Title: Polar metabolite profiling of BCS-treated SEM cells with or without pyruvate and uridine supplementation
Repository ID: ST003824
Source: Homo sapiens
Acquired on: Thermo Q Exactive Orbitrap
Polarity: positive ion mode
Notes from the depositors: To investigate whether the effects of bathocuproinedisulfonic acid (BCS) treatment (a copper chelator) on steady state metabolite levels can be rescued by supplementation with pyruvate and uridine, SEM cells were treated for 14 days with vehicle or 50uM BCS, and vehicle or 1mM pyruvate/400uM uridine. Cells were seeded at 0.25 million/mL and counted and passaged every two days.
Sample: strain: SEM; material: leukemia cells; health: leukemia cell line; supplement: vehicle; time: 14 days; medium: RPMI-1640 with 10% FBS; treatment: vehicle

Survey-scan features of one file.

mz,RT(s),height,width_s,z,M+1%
714.732,1103,6.8e4,8,-,-
758.720,1103,6.4e4,6,-,-
121.086,1103,5.0e4,101,-,-
502.811,1104,4.4e5,9,-,-
418.854,1104,4.0e5,11,-,-
440.836,1104,3.0e5,11,-,-
140.971,1104,2.5e5,19,-,-
524.819,1104,2.1e5,11,-,-
480.854,1104,2.0e5,11,-,-
608.774,1104,1.8e5,9,-,-
546.802,1104,1.7e5,11,-,-
502.837,1104,1.6e5,11,-,-
436.838,1104,1.4e5,11,-,-
608.800,1104,1.4e5,11,-,-
170.096,1104,1.4e5,116,-,-
586.818,1104,1.2e5,12,-,-
714.760,1104,1.2e5,12,-,-
564.835,1104,9.8e4,9,-,-
648.816,1104,7.7e4,9,-,-
922.744,1104,7.2e4,6,-,-
754.774,1104,6.7e4,6,-,-
748.763,1104,4.4e4,9,-,-
200.128,1104,4.2e4,98,-,-
334.872,1106,5.8e5,12,-,-
224.912,1106,4.0e5,12,-,-
312.891,1106,2.3e5,11,-,-
268.901,1106,2.2e5,11,-,-
518.785,1106,1.9e5,8,-,-
584.754,1106,1.7e5,8,-,-
186.918,1106,1.5e5,12,-,-
228.909,1106,1.5e5,14,-,-
542.856,1106,1.2e5,11,-,-
199.180,1106,8.8e4,113,-,-
690.714,1106,8.7e4,9,-,-
646.753,1106,8.1e4,6,-,-
398.843,1106,7.4e4,6,-,-
730.734,1106,6.5e4,6,-,-
414.818,1106,6.5e4,9,-,-
336.870,1106,5.3e4,8,-,-
252.996,1106,5.2e4,43,-,-
144.973,1106,4.8e4,15,-,-
256.175,1106,4.1e4,99,-,-
412.820,1107,4.9e5,9,-,-
478.792,1107,3.7e5,9,-,-
434.827,1107,1.7e5,8,-,-
456.810,1107,1.3e5,9,-,-
562.772,1107,9.2e4,6,-,-
624.770,1107,9.1e4,11,-,-
374.825,1107,7.9e4,9,-,-
518.810,1107,7.6e4,9,-,-
540.793,1107,7.0e4,8,-,-
624.744,1107,6.8e4,8,-,-
296.130,1107,6.4e4,101,-,-
686.768,1107,6.0e4,8,-,-
602.791,1107,5.8e4,8,-,-
708.750,1107,5.7e4,9,-,-
346.848,1107,5.7e4,8,-,-
580.809,1107,5.3e4,6,-,-
480.790,1107,4.9e4,8,-,-
640.718,1107,4.6e4,6,-,-
462.145,1107,4.6e4,95,-,-
252.049,1107,3.8e4,43,-,-
279.092,1107,3.8e4,98,-,-
350.846,1109,2.8e5,9,-,-
494.766,1109,2.1e5,8,-,-
534.760,1109,1.2e5,8,-,-
496.829,1109,1.1e5,9,-,-
328.864,1109,1.1e5,18,-,-
600.729,1109,1.0e5,9,-,-
412.845,1109,6.3e4,14,-,-
160.892,1109,5.8e4,9,-,-
558.827,1109,5.7e4,12,-,-
534.784,1109,5.5e4,11,-,-
640.745,1109,5.4e4,6,-,-
662.727,1109,5.3e4,6,-,-
196.937,1109,5.2e4,18,-,-
144.935,1109,5.0e4,12,-,-
684.707,1109,5.0e4,6,-,-
618.762,1109,4.9e4,9,-,-
284.875,1109,4.6e4,12,-,-
118.122,1109,4.6e4,99,-,-
680.758,1109,4.0e4,8,-,-
222.917,1109,4.0e4,11,-,-
223.063,1109,3.9e4,43,-,-
388.801,1110,3.6e5,14,-,-
428.793,1110,2.8e5,9,-,-
80.953,1110,1.8e5,17,-,-
250.050,1110,1.5e5,35,-,-
450.802,1110,1.2e5,11,-,-
512.802,1110,1.1e5,11,-,-
472.784,1110,1.1e5,9,-,-
616.699,1110,1.0e5,6,-,-
240.885,1110,9.7e4,17,-,-
390.799,1110,8.2e4,12,-,-
144.932,1110,7.1e4,20,-,-
550.735,1110,6.7e4,11,-,-
656.719,1110,6.5e4,8,-,-
678.698,1110,5.8e4,6,-,-
634.736,1110,5.5e4,9,-,-
512.738,1110,5.5e4,9,-,-
